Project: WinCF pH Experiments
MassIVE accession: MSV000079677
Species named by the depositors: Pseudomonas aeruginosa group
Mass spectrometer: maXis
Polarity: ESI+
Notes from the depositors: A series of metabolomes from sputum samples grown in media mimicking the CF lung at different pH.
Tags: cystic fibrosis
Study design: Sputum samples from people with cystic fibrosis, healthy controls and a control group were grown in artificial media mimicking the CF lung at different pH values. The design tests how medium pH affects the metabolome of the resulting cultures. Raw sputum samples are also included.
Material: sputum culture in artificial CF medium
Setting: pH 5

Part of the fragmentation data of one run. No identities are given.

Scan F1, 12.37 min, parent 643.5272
Mz 643.5236 Int 100.0
Mz 509.5432 Int 29.4
Mz 510.5578 Int 16.7
Mz 510.7277 Int 16.3
Mz 372.3207 Int 15.0
Mz 508.5438 Int 15.0
Mz 640.3347 Int 14.2
Mz 515.4418 Int 13.1
Mz 605.5401 Int 13.1
Mz 628.6434 Int 13.1
Mz 119.0558 Int 12.7
Mz 136.1121 Int 12.7
Mz 103.0361 Int 12.4
Mz 121.0989 Int 12.4
Mz 263.2028 Int 12.4
Mz 135.0945 Int 12.2
Mz 138.0984 Int 12.2
Mz 144.0776 Int 12.2
Mz 267.1161 Int 12.2
Mz 282.2791 Int 12.2
Mz 341.3023 Int 12.0
Mz 309.1813 Int 11.8

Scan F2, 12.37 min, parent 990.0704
Mz 482.5286 Int 100.0
Mz 480.5498 Int 51.3
Mz 483.5334 Int 27.8
Mz 481.5514 Int 25.0
Mz 484.5369 Int 11.2
Mz 132.1003 Int 6.2

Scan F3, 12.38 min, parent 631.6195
Mz 124.0873 Int 100.0
Mz 123.0904 Int 34.9
Mz 125.0847 Int 34.5
Mz 264.2686 Int 24.8
Mz 629.6120 Int 19.6
Mz 510.5635 Int 18.2
Mz 260.0776 Int 15.5
Mz 283.2621 Int 13.9
Mz 628.6318 Int 13.1
Mz 384.3604 Int 12.9
Mz 297.1754 Int 11.9
Mz 508.5383 Int 11.9
Mz 106.0705 Int 11.5
Mz 545.5598 Int 11.3
Mz 629.3713 Int 11.1
Mz 331.1625 Int 10.9
Mz 133.0911 Int 10.5
Mz 269.2482 Int 10.5
Mz 280.3023 Int 10.5
Mz 376.3551 Int 10.5
Mz 347.2810 Int 10.3
Mz 122.0743 Int 10.1

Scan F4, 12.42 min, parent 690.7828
Mz 690.7881 Int 100.0
Mz 688.6589 Int 32.1
Mz 538.5935 Int 26.0
Mz 311.2892 Int 20.3
Mz 264.2637 Int 20.0
Mz 351.2561 Int 18.9
Mz 270.1559 Int 18.4
Mz 509.5459 Int 18.4
Mz 255.2216 Int 18.1
Mz 99.1215 Int 17.3
Mz 662.0547 Int 17.3
Mz 688.6111 Int 16.4
Mz 687.6526 Int 16.2
Mz 549.4810 Int 15.3
Mz 687.1138 Int 15.3
Mz 222.0035 Int 15.1
Mz 272.1427 Int 15.1
Mz 449.2547 Int 14.5
Mz 619.5020 Int 14.5
Mz 243.0739 Int 14.2
Mz 581.5172 Int 14.2
Mz 688.7665 Int 14.2

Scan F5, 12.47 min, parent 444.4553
Mz 444.4544 Int 100.0
Mz 301.0087 Int 11.6
Mz 143.0845 Int 10.9
Mz 395.4369 Int 10.5
Mz 175.0664 Int 9.8
Mz 387.1835 Int 9.8
Mz 388.2363 Int 9.6
Mz 356.2249 Int 9.3
Mz 380.3379 Int 9.3
Mz 407.3922 Int 9.3
Mz 154.0137 Int 9.1
Mz 333.1372 Int 8.9
Mz 399.2446 Int 8.6
Mz 165.1587 Int 8.4
Mz 241.0421 Int 8.4
Mz 151.0873 Int 7.7
Mz 366.4036 Int 7.7
Mz 436.2722 Int 7.4
Mz 181.1517 Int 7.2
Mz 397.2691 Int 6.8
Mz 277.2195 Int 6.7
Mz 101.0264 Int 6.5

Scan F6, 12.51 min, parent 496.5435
Mz 494.5621 Int 100.0
Mz 496.5465 Int 86.6
Mz 254.2822 Int 55.1
Mz 493.5485 Int 28.5
Mz 240.2666 Int 18.4
Mz 282.3124 Int 17.4
Mz 242.2886 Int 16.7
Mz 283.3179 Int 16.7
Mz 170.1916 Int 15.7
Mz 226.2538 Int 14.2
Mz 272.2970 Int 13.8
Mz 251.1669 Int 12.8
Mz 494.6843 Int 11.5
Mz 400.4252 Int 11.3
Mz 269.3112 Int 9.7
Mz 464.5281 Int 9.3
Mz 256.2897 Int 9.1
Mz 479.5353 Int 9.0
Mz 251.1302 Int 8.7
Mz 255.2819 Int 8.7
Mz 258.2804 Int 8.5
Mz 128.1526 Int 8.4

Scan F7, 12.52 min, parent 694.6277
Mz 694.6265 Int 100.0
Mz 264.2684 Int 17.0
Mz 691.7908 Int 15.9
Mz 538.6047 Int 13.9
Mz 630.6144 Int 11.9
Mz 353.2187 Int 11.2
Mz 692.5648 Int 11.0
Mz 338.3456 Int 10.9
Mz 132.1070 Int 10.7
Mz 268.1245 Int 10.7
Mz 135.1053 Int 10.3
Mz 120.9700 Int 10.1
Mz 188.1172 Int 9.2
Mz 177.1636 Int 8.6
Mz 190.1044 Int 8.6
Mz 253.1080 Int 8.6
Mz 480.5421 Int 8.5
Mz 356.3825 Int 8.3
Mz 680.6061 Int 8.3
Mz 312.3017 Int 8.2
Mz 482.5102 Int 8.2
Mz 265.2675 Int 8.1

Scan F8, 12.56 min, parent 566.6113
Mz 282.3148 Int 100.0
Mz 510.5560 Int 48.8
Mz 264.2666 Int 40.1
Mz 520.5798 Int 33.3
Mz 254.2854 Int 24.8
Mz 296.3305 Int 24.3
Mz 283.3183 Int 22.9
Mz 564.6423 Int 19.4
Mz 268.3024 Int 12.7
Mz 282.2786 Int 11.8
Mz 563.4456 Int 11.6
Mz 478.5352 Int 10.9
Mz 564.5616 Int 10.7
Mz 256.2603 Int 10.3
Mz 508.5514 Int 10.3
Mz 311.2944 Int 9.8
Mz 549.7149 Int 9.7
Mz 422.4789 Int 9.2
Mz 511.5516 Int 9.0
Mz 252.3183 Int 8.5
Mz 559.4797 Int 8.5
Mz 549.5658 Int 8.4

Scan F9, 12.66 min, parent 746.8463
Mz 746.8436 Int 100.0
Mz 184.0740 Int 59.3
Mz 603.5285 Int 39.2
Mz 482.5274 Int 33.3
Mz 744.8420 Int 33.0
Mz 709.3796 Int 28.6
Mz 743.8214 Int 27.1
Mz 522.5958 Int 25.7
Mz 744.9073 Int 22.4
Mz 462.4188 Int 21.8
Mz 743.9750 Int 20.3
Mz 277.2159 Int 18.9
Mz 385.2689 Int 18.9
Mz 743.6066 Int 18.9
Mz 124.0866 Int 18.6
Mz 254.1841 Int 17.1
Mz 573.5345 Int 17.1
Mz 634.4080 Int 17.1
Mz 617.5098 Int 16.8
Mz 173.1176 Int 16.2
Mz 330.0096 Int 16.2
Mz 265.2643 Int 15.6

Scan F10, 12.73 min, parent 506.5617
Mz 506.5646 Int 100.0
Mz 256.2639 Int 45.8
Mz 284.2998 Int 45.2
Mz 254.2773 Int 40.9
Mz 240.2645 Int 38.9
Mz 282.3179 Int 36.5
Mz 464.5086 Int 25.9
Mz 464.3565 Int 23.6
Mz 327.2273 Int 23.3
Mz 227.0845 Int 22.6
Mz 177.1128 Int 22.3
Mz 117.0644 Int 21.6
Mz 504.5179 Int 21.3
Mz 388.0278 Int 19.9
Mz 347.2879 Int 19.6
Mz 148.9858 Int 19.3
Mz 134.0880 Int 18.6
Mz 261.7597 Int 18.6
Mz 461.7131 Int 18.6
Mz 492.5566 Int 18.3
Mz 256.3019 Int 17.9
Mz 337.9463 Int 17.9

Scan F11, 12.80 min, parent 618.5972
Mz 264.2675 Int 100.0
Mz 618.5921 Int 94.6
Mz 254.2818 Int 17.0
Mz 282.2803 Int 16.8
Mz 282.3145 Int 13.8
Mz 340.3523 Int 11.9
Mz 109.1053 Int 11.4
Mz 616.6583 Int 11.0
Mz 111.1140 Int 10.4
Mz 298.3110 Int 9.8
Mz 121.1034 Int 9.6
Mz 162.9970 Int 9.6
Mz 252.2602 Int 9.6
Mz 306.3083 Int 9.6
Mz 389.0515 Int 9.6
Mz 95.0859 Int 9.5
Mz 284.3071 Int 9.5
Mz 599.5782 Int 9.5
Mz 615.6541 Int 9.5
Mz 199.0823 Int 8.6
Mz 321.2544 Int 8.6
Mz 572.5407 Int 8.6

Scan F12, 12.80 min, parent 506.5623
Mz 506.5660 Int 100.0
Mz 256.2624 Int 27.8
Mz 284.2972 Int 25.9
Mz 257.2664 Int 18.6
Mz 282.2028 Int 18.6
Mz 212.2390 Int 17.8
Mz 242.2473 Int 17.2
Mz 254.2820 Int 17.2
Mz 181.0848 Int 16.7
Mz 258.2730 Int 16.7
Mz 192.9986 Int 16.2
Mz 504.3156 Int 15.6
Mz 282.3114 Int 15.4
Mz 177.0524 Int 15.1
Mz 242.2820 Int 15.1
Mz 363.1614 Int 14.8
Mz 125.0906 Int 14.6
Mz 350.8280 Int 14.6
Mz 464.3362 Int 14.6
Mz 170.0894 Int 14.3
Mz 120.9853 Int 14.0
Mz 240.2636 Int 14.0

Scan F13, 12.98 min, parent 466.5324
Mz 466.5302 Int 100.0
Mz 450.5019 Int 16.0
Mz 240.2675 Int 14.1
Mz 268.3019 Int 12.8
Mz 230.2437 Int 12.7
Mz 254.2828 Int 10.4
Mz 258.2756 Int 9.1
Mz 226.2533 Int 8.8
Mz 135.0084 Int 7.7
Mz 333.2381 Int 7.7
Mz 464.5510 Int 7.4
Mz 346.2220 Int 6.9
Mz 95.0844 Int 6.8
Mz 286.3109 Int 6.4
Mz 449.4857 Int 6.2
Mz 109.0990 Int 6.1
Mz 245.0609 Int 6.1
Mz 272.2898 Int 5.9
Mz 163.1134 Int 5.8
Mz 282.3141 Int 5.8
Mz 390.2866 Int 5.3
Mz 294.7710 Int 5.2

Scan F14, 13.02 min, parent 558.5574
Mz 558.5571 Int 100.0
Mz 556.5788 Int 51.3
Mz 555.5704 Int 19.1
Mz 353.1628 Int 14.6
Mz 556.2587 Int 12.8
Mz 164.9213 Int 12.6
Mz 283.3361 Int 12.2
Mz 295.2771 Int 12.2
Mz 541.8851 Int 12.2
Mz 454.4863 Int 12.0
Mz 525.6058 Int 11.8
Mz 151.1583 Int 11.6
Mz 374.2532 Int 11.6
Mz 110.0794 Int 11.2
Mz 241.2152 Int 11.0
Mz 556.3713 Int 10.8
Mz 347.3076 Int 10.7
Mz 451.1531 Int 10.5
Mz 556.5142 Int 10.1
Mz 254.2796 Int 9.9
Mz 369.1982 Int 9.9
Mz 516.0566 Int 9.9

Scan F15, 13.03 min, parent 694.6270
Mz 694.6266 Int 100.0
Mz 690.7967 Int 15.3
Mz 691.7807 Int 14.8
Mz 311.2910 Int 9.8
Mz 372.7012 Int 9.6
Mz 468.5136 Int 9.4
Mz 142.1612 Int 8.8
Mz 265.3101 Int 8.8
Mz 133.0845 Int 8.7
Mz 446.4032 Int 8.4
Mz 586.9374 Int 8.3
Mz 634.9349 Int 8.3
Mz 418.3297 Int 7.9
Mz 265.2777 Int 7.8
Mz 313.3235 Int 7.8
Mz 161.1069 Int 7.7
Mz 308.1935 Int 7.7
Mz 310.3364 Int 7.7
Mz 496.4324 Int 7.7
Mz 118.0864 Int 7.5
Mz 399.0583 Int 7.5
Mz 423.1817 Int 7.3

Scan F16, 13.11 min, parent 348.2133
Mz 230.1382 Int 100.0
Mz 148.0855 Int 69.9
Mz 206.1352 Int 38.2
Mz 231.1447 Int 25.6
Mz 248.1480 Int 16.3
Mz 148.1306 Int 13.0
Mz 124.0853 Int 12.0
Mz 191.0856 Int 12.0
Mz 207.1197 Int 11.6
Mz 165.1123 Int 10.8
Mz 151.1017 Int 10.6
Mz 227.0875 Int 10.6
Mz 247.1814 Int 10.6
Mz 124.9325 Int 10.2
Mz 166.0946 Int 9.4
Mz 208.1292 Int 9.4
Mz 246.9877 Int 8.9
Mz 138.0365 Int 8.5
Mz 234.2848 Int 8.5
Mz 309.1250 Int 8.5
Mz 256.2574 Int 7.9
Mz 165.0664 Int 7.7

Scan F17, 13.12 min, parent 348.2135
Mz 230.1386 Int 100.0
Mz 148.0857 Int 57.0
Mz 231.1418 Int 19.3
Mz 191.0867 Int 12.9
Mz 272.1459 Int 12.4
Mz 164.9185 Int 9.2
Mz 124.0899 Int 8.3
Mz 184.0750 Int 8.2
Mz 231.1860 Int 7.7
Mz 305.1507 Int 7.2
Mz 158.0309 Int 7.1
Mz 286.2743 Int 7.1
Mz 165.1105 Int 7.0
Mz 166.1563 Int 7.0
Mz 206.1434 Int 6.6
Mz 248.1521 Int 6.4
Mz 183.2148 Int 6.3
Mz 139.1225 Int 6.0
Mz 182.9915 Int 6.0
Mz 228.1075 Int 6.0
Mz 290.1619 Int 5.9
Mz 165.1305 Int 5.6

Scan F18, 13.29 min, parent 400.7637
Mz 184.0725 Int 100.0
Mz 300.1554 Int 33.5
Mz 339.2169 Int 28.1
Mz 337.2050 Int 27.0
Mz 338.2047 Int 22.0
Mz 302.1616 Int 20.4
Mz 293.1485 Int 19.8
Mz 240.0956 Int 18.1
Mz 319.1863 Int 17.2
Mz 371.7881 Int 16.2
Mz 336.1626 Int 14.6
Mz 158.8165 Int 14.5
Mz 196.2179 Int 14.3
Mz 370.4058 Int 14.3
Mz 289.1505 Int 13.9
Mz 286.0660 Int 13.7
Mz 193.0648 Int 13.5
Mz 285.0214 Int 13.5
Mz 293.9770 Int 13.3
Mz 233.0820 Int 13.1
Mz 147.1093 Int 12.9
Mz 304.1517 Int 12.9
